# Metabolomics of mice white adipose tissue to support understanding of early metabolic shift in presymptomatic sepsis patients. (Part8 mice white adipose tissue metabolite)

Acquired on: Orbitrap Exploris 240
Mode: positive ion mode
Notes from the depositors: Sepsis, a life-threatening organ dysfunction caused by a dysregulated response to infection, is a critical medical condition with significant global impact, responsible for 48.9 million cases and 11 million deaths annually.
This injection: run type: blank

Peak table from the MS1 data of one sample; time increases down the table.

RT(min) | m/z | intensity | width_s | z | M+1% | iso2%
12.92 | 579.362 | 7.2e4 | 10 | - | - | -
12.92 | 285.206 | 6.6e4 | 9 | - | - | -
12.92 | 268.227 | 6.3e4 | 3 | - | - | -
12.92 | 279.232 | 6.3e4 | 32 | - | - | -
12.92 | 313.177 | 6.1e4 | 9 | - | - | -
12.92 | 431.777 | 5.7e4 | 5 | - | - | -
12.92 | 278.246 | 5.6e4 | 5 | - | - | -
12.92 | 233.175 | 5.6e4 | 3 | - | - | -
12.93 | 304.261 | 2.8e5 | 6 | - | - | -
12.93 | 408.368 | 1.6e5 | 14 | - | - | -
12.93 | 75.100 | 5.6e4 | 9 | - | - | -
12.93 | 207.138 | 5.3e4 | 5 | - | - | -
12.94 | 477.301 | 8.4e4 | 54 | - | - | -
12.94 | 309.241 | 6.7e4 | 9 | - | - | -
12.94 | 111.044 | 5.0e4 | 5 | - | - | -
12.96 | 199.126 | 8.1e4 | 61 | - | - | -
12.96 | 521.829 | 7.9e4 | 37 | - | - | -
12.96 | 330.009 | 7.7e4 | 5 | - | - | -
12.96 | 518.813 | 6.9e4 | 33 | - | - | -
12.96 | 313.310 | 6.9e4 | 9 | - | - | -
12.96 | 129.048 | 6.2e4 | 7 | - | - | -
12.96 | 391.342 | 6.2e4 | 6 | - | - | -
12.96 | 331.889 | 6.1e4 | 5 | - | - | -
12.96 | 804.488 | 5.5e4 | 5 | - | - | -
12.97 | 573.358 | 7.2e4 | 5 | - | - | -
12.97 | 152.969 | 7.1e4 | 20 | - | - | -
12.97 | 528.768 | 6.5e4 | 17 | - | - | -
12.97 | 719.703 | 6.0e4 | 20 | - | - | -
12.97 | 364.342 | 4.7e4 | 5 | - | - | -
12.98 | 257.248 | 7.8e4 | 26 | - | - | -
12.98 | 244.227 | 6.9e4 | 47 | - | - | -
12.98 | 434.852 | 5.5e4 | 3 | - | - | -
12.99 | 243.195 | 7.9e4 | 98 | - | - | -
12.99 | 166.086 | 6.1e4 | 5 | - | - | -
12.99 | 150.113 | 6.0e4 | 8 | - | - | -
12.99 | 215.164 | 5.5e4 | 4 | - | - | -
13.00 | 628.499 | 1.7e5 | 7 | 1 | 37 | -
13.00 | 511.328 | 8.8e4 | 7 | - | - | -
13.00 | 183.138 | 8.6e4 | 5 | - | - | -
13.00 | 388.323 | 7.7e4 | 3 | - | - | -
13.00 | 187.133 | 7.7e4 | 32 | - | - | -
13.00 | 503.799 | 7.5e4 | 31 | - | - | -
13.00 | 564.359 | 7.2e4 | 16 | - | - | -
13.00 | 190.988 | 7.2e4 | 24 | - | - | -
13.00 | 135.102 | 6.7e4 | 8 | - | - | -
13.00 | 148.097 | 6.3e4 | 16 | - | - | -
13.00 | 446.801 | 6.3e4 | 4 | - | - | -
13.00 | 471.795 | 6.1e4 | 7 | - | - | -
13.00 | 394.831 | 5.4e4 | 7 | - | - | -
13.01 | 239.237 | 2.0e5 | 7 | - | - | -
13.01 | 97.101 | 8.2e4 | 46 | - | - | -
13.01 | 279.232 | 6.8e4 | 50 | - | - | -
13.01 | 103.075 | 6.6e4 | 9 | - | - | -
13.01 | 119.085 | 6.3e4 | 5 | - | - | -
13.01 | 513.416 | 5.0e4 | 4 | - | - | -
13.02 | 374.307 | 1.7e5 | 7 | - | - | -
13.02 | 244.191 | 8.3e4 | 51 | - | - | -
13.02 | 127.075 | 6.5e4 | 16 | - | - | -
13.02 | 608.385 | 5.9e4 | 8 | - | - | -
13.03 | 362.327 | 2.1e5 | 7 | - | - | -
13.03 | 683.543 | 1.2e5 | 3 | - | - | -
13.03 | 272.258 | 7.8e4 | 28 | - | - | -
13.03 | 684.203 | 7.1e4 | 39 | - | - | -
13.03 | 300.290 | 6.5e4 | 19 | - | - | -
13.03 | 67.054 | 6.3e4 | 21 | - | - | -
13.04 | 296.899 | 8.0e4 | 87 | - | - | -
13.04 | 379.263 | 7.6e4 | 4 | - | - | -
13.04 | 361.222 | 6.5e4 | 22 | - | - | -
13.04 | 326.147 | 6.1e4 | 8 | - | - | -
13.05 | 584.473 | 2.0e5 | 7 | - | - | -
13.05 | 114.055 | 5.8e4 | 3 | - | - | -
13.05 | 532.710 | 5.6e4 | 8 | - | - | -
13.07 | 270.279 | 1.5e5 | 10 | - | - | -
13.07 | 103.050 | 7.8e4 | 66 | - | - | -
13.07 | 114.066 | 7.6e4 | 38 | - | - | -
13.07 | 111.080 | 7.0e4 | 5 | - | - | -
13.07 | 269.174 | 5.6e4 | 6 | - | - | -
13.07 | 135.969 | 5.6e4 | 9 | - | - | -
13.07 | 267.268 | 5.4e4 | 5 | - | - | -
13.08 | 513.322 | 1.0e5 | 14 | - | - | -
13.08 | 369.384 | 7.3e4 | 26 | - | - | -
13.08 | 245.051 | 7.0e4 | 4 | - | - | -
13.08 | 199.133 | 6.2e4 | 9 | - | - | -
13.08 | 614.484 | 6.1e4 | 13 | - | - | -
13.08 | 106.086 | 5.7e4 | 11 | - | - | -
13.08 | 551.346 | 5.7e4 | 7 | - | - | -
13.09 | 600.698 | 8.1e4 | 46 | - | - | -
13.09 | 85.101 | 7.1e4 | 29 | - | - | -
13.09 | 88.039 | 6.6e4 | 17 | - | - | -
13.09 | 489.315 | 5.9e4 | 7 | - | - | -
13.10 | 434.853 | 6.4e4 | 9 | - | - | -
13.10 | 196.126 | 6.3e4 | 15 | - | - | -
13.10 | 380.337 | 6.0e4 | 6 | - | - | -
13.11 | 507.793 | 9.1e4 | 112 | - | - | -
13.11 | 331.889 | 6.8e4 | 10 | - | - | -
13.11 | 716.438 | 6.6e4 | 8 | - | - | -
13.11 | 241.143 | 5.9e4 | 8 | - | - | -
13.11 | 142.123 | 5.7e4 | 5 | - | - | -
13.11 | 330.009 | 5.5e4 | 7 | - | - | -
13.11 | 218.211 | 5.4e4 | 13 | - | - | -
13.12 | 540.447 | 2.2e5 | 7 | 1 | 32 | -
13.12 | 716.553 | 9.5e4 | 8 | - | - | -
13.12 | 193.122 | 8.9e4 | 96 | - | - | -
13.12 | 291.195 | 8.3e4 | 68 | - | - | -
13.12 | 183.174 | 6.3e4 | 16 | - | - | -
13.12 | 175.036 | 5.8e4 | 11 | - | - | -
13.12 | 198.149 | 4.8e4 | 3 | - | - | -
13.13 | 672.526 | 1.4e5 | 10 | 1 | 49 | -
13.13 | 429.369 | 8.3e4 | 5 | - | - | -
13.14 | 153.127 | 6.0e4 | 10 | - | - | -
13.14 | 93.070 | 5.7e4 | 11 | - | - | -
13.16 | 89.085 | 8.1e4 | 82 | - | - | -
13.16 | 158.118 | 6.3e4 | 7 | - | - | -
13.16 | 111.080 | 6.1e4 | 4 | - | - | -
13.18 | 496.421 | 2.3e5 | 8 | 1 | 30 | -
13.18 | 177.956 | 7.5e4 | 18 | - | - | -
13.18 | 131.070 | 7.0e4 | 16 | - | - | -
13.19 | 174.962 | 7.8e4 | 13 | - | - | -
13.19 | 168.102 | 6.7e4 | 19 | - | - | -
13.19 | 469.329 | 6.4e4 | 5 | - | - | -
13.20 | 249.206 | 7.6e4 | 143 | - | - | -
13.20 | 313.177 | 5.3e4 | 9 | - | - | -
13.21 | 804.488 | 1.2e5 | 4 | - | - | -
13.21 | 183.138 | 7.8e4 | 10 | - | - | -
13.21 | 281.247 | 7.1e4 | 21 | - | - | -
13.21 | 297.242 | 6.4e4 | 13 | - | - | -
13.22 | 109.065 | 9.3e4 | 71 | - | - | -
13.22 | 121.101 | 8.5e4 | 70 | - | - | -
13.22 | 573.358 | 7.1e4 | 13 | - | - | -
13.22 | 587.868 | 6.0e4 | 11 | - | - | -
13.22 | 244.227 | 5.9e4 | 3 | - | - | -
13.22 | 422.311 | 5.8e4 | 11 | - | - | -
13.22 | 197.117 | 5.6e4 | 10 | - | - | -
13.23 | 452.395 | 2.2e5 | 7 | - | - | -
13.23 | 628.499 | 2.1e5 | 11 | 1 | 41 | -
13.23 | 521.829 | 7.5e4 | 22 | - | - | -
13.23 | 337.271 | 6.8e4 | 19 | - | - | -
13.23 | 337.932 | 6.7e4 | 13 | - | - | -
13.23 | 200.165 | 6.1e4 | 8 | - | - | -
13.23 | 253.946 | 6.0e4 | 13 | - | - | -
13.23 | 245.051 | 5.2e4 | 8 | - | - | -
13.23 | 608.386 | 5.0e4 | 5 | - | - | -
13.24 | 448.350 | 6.7e4 | 4 | - | - | -
13.25 | 585.477 | 1.0e5 | 9 | - | - | -
13.25 | 184.144 | 6.8e4 | 13 | - | - | -
13.25 | 343.296 | 6.7e4 | 18 | - | - | -
13.25 | 522.597 | 6.5e4 | 18 | - | - | -
13.25 | 518.813 | 6.4e4 | 11 | - | - | -
13.25 | 268.227 | 6.0e4 | 13 | - | - | -
13.25 | 670.232 | 5.4e4 | 5 | - | - | -
13.26 | 70.073 | 7.4e4 | 18 | - | - | -
13.26 | 230.183 | 6.5e4 | 13 | - | - | -
13.27 | 521.773 | 6.8e4 | 27 | - | - | -
13.27 | 376.819 | 6.3e4 | 6 | - | - | -
13.27 | 511.328 | 6.2e4 | 5 | - | - | -
13.27 | 552.483 | 6.1e4 | 9 | - | - | -
13.27 | 551.345 | 6.1e4 | 9 | - | - | -
13.29 | 584.473 | 2.8e5 | 9 | - | - | -
13.29 | 143.070 | 7.7e4 | 74 | - | - | -
13.29 | 233.175 | 7.0e4 | 19 | - | - | -
13.29 | 127.075 | 6.5e4 | 15 | - | - | -
13.30 | 481.817 | 8.7e4 | 70 | - | - | -
13.30 | 491.309 | 7.6e4 | 7 | - | - | -
13.30 | 365.303 | 7.4e4 | 37 | - | - | -
13.30 | 136.990 | 6.6e4 | 5 | - | - | -
13.30 | 103.075 | 6.5e4 | 14 | - | - | -
13.30 | 114.055 | 5.5e4 | 8 | - | - | -
13.31 | 85.101 | 6.9e4 | 10 | - | - | -
13.31 | 267.268 | 6.5e4 | 9 | - | - | -
13.31 | 111.055 | 5.0e4 | 4 | - | - | -
13.32 | 540.447 | 2.7e5 | 11 | - | - | -
13.32 | 467.301 | 7.7e4 | 32 | - | - | -
13.32 | 192.008 | 7.4e4 | 17 | - | - | -
13.33 | 631.392 | 7.7e4 | 30 | 2 | 72 | -
13.33 | 246.243 | 6.5e4 | 11 | - | - | -
13.33 | 199.133 | 6.0e4 | 24 | - | - | -
13.34 | 446.802 | 7.0e4 | 17 | - | - | -
13.34 | 469.329 | 6.8e4 | 9 | - | - | -
13.34 | 225.185 | 6.2e4 | 24 | - | - | -
13.34 | 609.881 | 5.9e4 | 6 | - | - | -
13.35 | 472.780 | 8.8e4 | 62 | - | - | -
13.35 | 394.352 | 7.8e4 | 39 | - | - | -
13.35 | 528.768 | 7.3e4 | 35 | - | - | -
13.35 | 549.507 | 7.0e4 | 15 | - | - | -
13.35 | 397.272 | 5.9e4 | 11 | - | - | -
13.36 | 477.301 | 8.6e4 | 40 | - | - | -
13.36 | 183.138 | 7.9e4 | 43 | - | - | -
13.36 | 656.494 | 6.8e4 | 7 | - | - | -
13.36 | 308.279 | 6.6e4 | 7 | - | - | -
13.36 | 156.102 | 5.5e4 | 11 | - | - | -
13.36 | 614.484 | 4.7e4 | 7 | - | - | -
13.37 | 541.450 | 8.9e4 | 10 | - | - | -
13.37 | 497.424 | 7.6e4 | 9 | - | - | -
13.37 | 440.267 | 6.6e4 | 5 | - | - | -
13.38 | 253.946 | 7.1e4 | 20 | - | - | -
13.38 | 245.051 | 6.7e4 | 8 | - | - | -
13.38 | 573.359 | 6.6e4 | 7 | - | - | -
13.39 | 347.125 | 6.7e4 | 16 | - | - | -
13.39 | 184.133 | 6.2e4 | 24 | - | - | -
13.39 | 135.969 | 5.7e4 | 10 | - | - | -
13.41 | 760.462 | 7.5e4 | 22 | - | - | -
13.41 | 331.889 | 7.4e4 | 12 | - | - | -
13.41 | 142.086 | 4.5e4 | 5 | - | - | -
13.42 | 496.421 | 2.8e5 | 9 | - | - | -
13.42 | 163.075 | 8.2e4 | 30 | - | - | -
13.42 | 415.211 | 7.7e4 | 41 | - | - | -
13.42 | 152.107 | 6.1e4 | 5 | - | - | -
13.42 | 350.327 | 6.0e4 | 16 | - | - | -
13.42 | 282.204 | 5.4e4 | 7 | - | - | -
13.42 | 93.070 | 5.2e4 | 3 | - | - | -
13.42 | 166.985 | 4.8e4 | 5 | - | - | -
13.43 | 612.468 | 1.1e5 | 14 | - | - | -
13.43 | 230.890 | 6.3e4 | 7 | - | - | -
13.43 | 503.799 | 6.3e4 | 9 | - | - | -
13.43 | 617.385 | 6.3e4 | 7 | - | - | -
13.43 | 129.048 | 5.2e4 | 7 | - | - | -
13.43 | 203.107 | 5.1e4 | 11 | - | - | -
13.44 | 543.842 | 8.4e4 | 8 | - | - | -
13.44 | 152.969 | 7.0e4 | 7 | - | - | -
13.44 | 565.855 | 6.8e4 | 23 | - | - | -
13.44 | 207.174 | 6.5e4 | 5 | - | - | -
13.44 | 313.177 | 5.6e4 | 4 | - | - | -
13.45 | 522.597 | 6.4e4 | 9 | - | - | -
13.45 | 297.242 | 6.1e4 | 6 | - | - | -
13.45 | 612.375 | 4.8e4 | 5 | - | - | -
13.46 | 207.159 | 7.0e4 | 32 | - | - | -
13.46 | 253.142 | 6.7e4 | 23 | - | - | -
13.46 | 281.211 | 5.7e4 | 4 | - | - | -
13.46 | 513.416 | 4.9e4 | 5 | - | - | -
13.47 | 233.175 | 6.9e4 | 11 | - | - | -
13.47 | 158.118 | 6.2e4 | 17 | - | - | -
13.47 | 215.164 | 6.1e4 | 8 | - | - | -
13.47 | 187.096 | 6.1e4 | 19 | - | - | -
13.48 | 220.935 | 5.5e4 | 5 | - | - | -
13.49 | 452.395 | 2.6e5 | 11 | - | - | -
13.49 | 701.410 | 8.6e4 | 50 | - | - | -
13.49 | 213.185 | 7.6e4 | 25 | - | - | -
13.49 | 440.268 | 6.9e4 | 6 | - | - | -
13.49 | 88.039 | 6.7e4 | 32 | - | - | -
13.49 | 521.772 | 6.0e4 | 3 | - | - | -
13.49 | 104.071 | 5.9e4 | 7 | - | - | -
13.50 | 183.174 | 6.9e4 | 16 | - | - | -
13.50 | 135.102 | 6.8e4 | 17 | - | - | -
13.50 | 285.206 | 5.7e4 | 11 | - | - | -
13.50 | 133.959 | 5.5e4 | 5 | - | - | -
13.50 | 336.311 | 5.3e4 | 7 | - | - | -
13.52 | 568.442 | 1.2e5 | 13 | - | - | -
13.52 | 535.335 | 8.9e4 | 12 | - | - | -
13.52 | 141.001 | 6.3e4 | 6 | - | - | -
13.52 | 573.359 | 5.7e4 | 4 | - | - | -
13.52 | 241.180 | 5.5e4 | 7 | - | - | -
13.52 | 73.969 | 5.5e4 | 11 | - | - | -
13.53 | 303.289 | 1.3e5 | 11 | - | - | -
13.53 | 337.272 | 9.4e4 | 30 | - | - | -
13.53 | 278.246 | 6.1e4 | 7 | - | - | -
13.54 | 427.391 | 2.0e5 | 7 | - | - | -
13.54 | 229.143 | 6.8e4 | 43 | - | - | -
13.54 | 200.164 | 6.5e4 | 4 | - | - | -
13.54 | 313.310 | 6.4e4 | 34 | - | - | -
13.54 | 114.066 | 6.3e4 | 16 | - | - | -
13.55 | 197.117 | 6.7e4 | 9 | - | - | -
13.55 | 653.406 | 6.5e4 | 13 | - | - | -
13.55 | 508.457 | 6.4e4 | 17 | - | - | -
13.56 | 225.185 | 6.1e4 | 5 | - | - | -
13.56 | 469.329 | 6.1e4 | 6 | - | - | -
13.56 | 253.143 | 5.8e4 | 7 | - | - | -
13.56 | 193.159 | 5.4e4 | 7 | - | - | -
13.56 | 614.484 | 5.3e4 | 5 | - | - | -
13.57 | 136.062 | 8.0e4 | 142 | - | - | -
13.57 | 315.134 | 7.5e4 | 15 | - | - | -
13.57 | 471.796 | 6.3e4 | 7 | - | - | -
13.57 | 549.507 | 6.2e4 | 6 | - | - | -
13.57 | 103.075 | 6.2e4 | 8 | - | - | -
13.57 | 114.055 | 5.8e4 | 11 | - | - | -
13.57 | 320.920 | 5.7e4 | 12 | - | - | -
13.57 | 142.123 | 5.5e4 | 6 | - | - | -
13.57 | 511.328 | 4.6e4 | 5 | - | - | -
13.58 | 237.185 | 8.9e4 | 32 | - | - | -
13.58 | 270.279 | 7.0e4 | 11 | - | - | -
13.58 | 144.102 | 6.3e4 | 6 | - | - | -
13.58 | 154.123 | 6.2e4 | 11 | - | - | -
13.58 | 218.211 | 5.4e4 | 9 | - | - | -
13.59 | 532.710 | 6.6e4 | 6 | - | - | -
13.59 | 106.086 | 6.6e4 | 11 | - | - | -
13.59 | 361.222 | 6.6e4 | 10 | - | - | -
13.59 | 233.175 | 6.5e4 | 9 | - | - | -
13.59 | 448.350 | 6.2e4 | 5 | - | - | -
13.59 | 554.411 | 6.2e4 | 9 | - | - | -
13.60 | 139.075 | 7.2e4 | 43 | - | - | -
13.61 | 524.415 | 1.1e5 | 9 | - | - | -
13.61 | 127.075 | 7.5e4 | 38 | - | - | -
13.62 | 702.214 | 8.7e4 | 9 | - | - | -
13.62 | 481.891 | 7.4e4 | 28 | - | - | -
13.62 | 380.337 | 6.5e4 | 7 | - | - | -
13.64 | 174.962 | 9.5e4 | 17 | - | - | -
13.64 | 719.703 | 6.7e4 | 6 | - | - | -
13.64 | 148.097 | 6.2e4 | 4 | - | - | -
13.64 | 207.174 | 6.2e4 | 5 | - | - | -
13.64 | 215.164 | 5.9e4 | 6 | - | - | -
13.64 | 141.001 | 5.8e4 | 9 | - | - | -
13.65 | 230.183 | 8.3e4 | 22 | - | - | -
13.65 | 503.799 | 7.6e4 | 40 | - | - | -
13.65 | 300.290 | 6.6e4 | 47 | - | - | -
13.65 | 127.112 | 6.2e4 | 21 | - | - | -
13.65 | 132.102 | 5.9e4 | 4 | - | - | -
13.66 | 319.284 | 6.4e4 | 15 | - | - | -
13.66 | 143.107 | 6.4e4 | 19 | - | - | -
13.66 | 180.102 | 5.6e4 | 7 | - | - | -
13.66 | 304.905 | 5.5e4 | 5 | - | - | -
13.66 | 285.206 | 5.1e4 | 9 | - | - | -
13.67 | 716.552 | 9.2e4 | 6 | - | - | -
13.67 | 431.777 | 7.5e4 | 10 | - | - | -
13.67 | 518.812 | 6.8e4 | 12 | - | - | -
13.67 | 153.127 | 6.3e4 | 15 | - | - | -
13.67 | 257.248 | 6.1e4 | 16 | - | - | -
13.67 | 397.272 | 5.9e4 | 6 | - | - | -
13.67 | 157.084 | 5.5e4 | 11 | - | - | -
13.67 | 135.080 | 5.0e4 | 7 | - | - | -
13.68 | 337.932 | 6.7e4 | 41 | - | - | -
13.68 | 85.101 | 6.4e4 | 19 | - | - | -
13.68 | 177.956 | 6.4e4 | 15 | - | - | -
13.68 | 308.279 | 6.2e4 | 7 | - | - | -
13.68 | 804.490 | 6.2e4 | 6 | - | - | -
13.68 | 220.935 | 5.9e4 | 7 | - | - | -
13.69 | 454.767 | 4.8e4 | 9 | - | - | -
13.70 | 480.390 | 9.9e4 | 11 | - | - | -
13.70 | 207.159 | 5.8e4 | 16 | - | - | -
13.70 | 196.126 | 5.7e4 | 9 | - | - | -
13.71 | 672.525 | 1.4e5 | 7 | - | - | -
13.71 | 388.355 | 8.0e4 | 8 | - | - | -
13.71 | 114.066 | 6.7e4 | 19 | - | - | -
13.71 | 469.329 | 6.0e4 | 6 | - | - | -
13.71 | 439.380 | 5.7e4 | 11 | - | - | -
13.72 | 366.373 | 2.4e5 | 36 | - | - | -
13.72 | 521.829 | 8.3e4 | 13 | - | - | -
13.72 | 225.185 | 6.6e4 | 9 | - | - | -
13.72 | 270.279 | 6.6e4 | 6 | - | - | -
13.72 | 287.269 | 6.5e4 | 15 | - | - | -
13.72 | 571.429 | 6.1e4 | 9 | - | - | -
13.72 | 595.371 | 6.0e4 | 7 | - | - | -
13.72 | 347.125 | 5.9e4 | 7 | - | - | -
13.72 | 144.102 | 5.7e4 | 5 | - | - | -
13.73 | 612.469 | 6.6e4 | 3 | - | - | -
13.73 | 267.268 | 6.3e4 | 9 | - | - | -
13.73 | 623.387 | 4.7e4 | 4 | - | - | -
13.75 | 272.258 | 8.7e4 | 57 | - | - | -
13.75 | 88.022 | 7.0e4 | 66 | - | - | -
13.75 | 125.107 | 5.8e4 | 7 | - | - | -
13.75 | 93.070 | 5.7e4 | 5 | - | - | -
13.76 | 297.242 | 7.5e4 | 61 | - | - | -
13.77 | 573.358 | 1.0e5 | 20 | - | - | -
13.77 | 331.889 | 7.4e4 | 32 | - | - | -
13.77 | 163.075 | 7.2e4 | 21 | - | - | -
13.77 | 288.290 | 6.5e4 | 5 | - | - | -
13.77 | 549.507 | 6.1e4 | 7 | - | - | -
13.77 | 132.102 | 5.6e4 | 6 | - | - | -
13.78 | 628.499 | 1.6e5 | 8 | - | - | -
13.78 | 340.394 | 1.2e5 | 21 | - | - | -
13.78 | 543.842 | 8.7e4 | 9 | - | - | -
13.78 | 131.070 | 7.9e4 | 27 | - | - | -
13.78 | 521.773 | 7.0e4 | 17 | - | - | -
13.78 | 653.407 | 6.0e4 | 9 | - | - | -
13.79 | 694.496 | 8.7e4 | 12 | - | - | -
13.79 | 158.962 | 7.1e4 | 18 | - | - | -
13.79 | 326.147 | 6.9e4 | 43 | - | - | -
13.79 | 154.123 | 6.8e4 | 29 | - | - | -
13.79 | 187.096 | 6.4e4 | 8 | - | - | -
13.79 | 142.123 | 6.3e4 | 11 | - | - | -
13.79 | 700.261 | 5.8e4 | 6 | - | - | -
13.80 | 281.246 | 1.4e5 | 8 | - | - | -
13.80 | 535.335 | 9.2e4 | 17 | - | - | -
13.80 | 197.154 | 8.8e4 | 15 | - | - | -
13.80 | 551.346 | 6.5e4 | 5 | - | - | -
13.80 | 719.702 | 6.5e4 | 5 | - | - | -
13.80 | 422.311 | 6.0e4 | 6 | - | - | -
13.80 | 180.102 | 5.4e4 | 5 | - | - | -
13.80 | 142.086 | 5.3e4 | 6 | - | - | -
13.80 | 388.355 | 5.1e4 | 4 | - | - | -
13.81 | 291.195 | 7.8e4 | 11 | - | - | -
13.81 | 174.962 | 7.7e4 | 32 | - | - | -
13.81 | 246.178 | 7.5e4 | 56 | - | - | -
13.81 | 168.102 | 6.7e4 | 14 | - | - | -
13.81 | 361.222 | 6.3e4 | 3 | - | - | -
13.81 | 343.296 | 5.2e4 | 12 | - | - | -
13.82 | 579.361 | 8.2e4 | 5 | - | - | -
13.82 | 470.812 | 7.5e4 | 7 | - | - | -
13.82 | 187.133 | 6.9e4 | 34 | - | - | -
13.82 | 218.211 | 6.2e4 | 12 | - | - | -
13.83 | 491.309 | 9.4e4 | 59 | - | - | -
13.83 | 601.374 | 7.0e4 | 6 | - | - | -
13.83 | 183.174 | 6.8e4 | 11 | - | - | -
13.83 | 471.795 | 6.0e4 | 6 | - | - | -
13.83 | 119.086 | 5.7e4 | 14 | - | - | -
13.83 | 152.969 | 5.7e4 | 7 | - | - | -
13.84 | 584.473 | 2.3e5 | 7 | 1 | 38 | -
13.84 | 488.158 | 7.9e4 | 7 | - | - | -
13.84 | 104.071 | 6.0e4 | 10 | - | - | -
13.84 | 215.164 | 5.7e4 | 12 | - | - | -
13.86 | 587.868 | 8.0e4 | 14 | - | - | -
13.86 | 127.112 | 7.1e4 | 23 | - | - | -
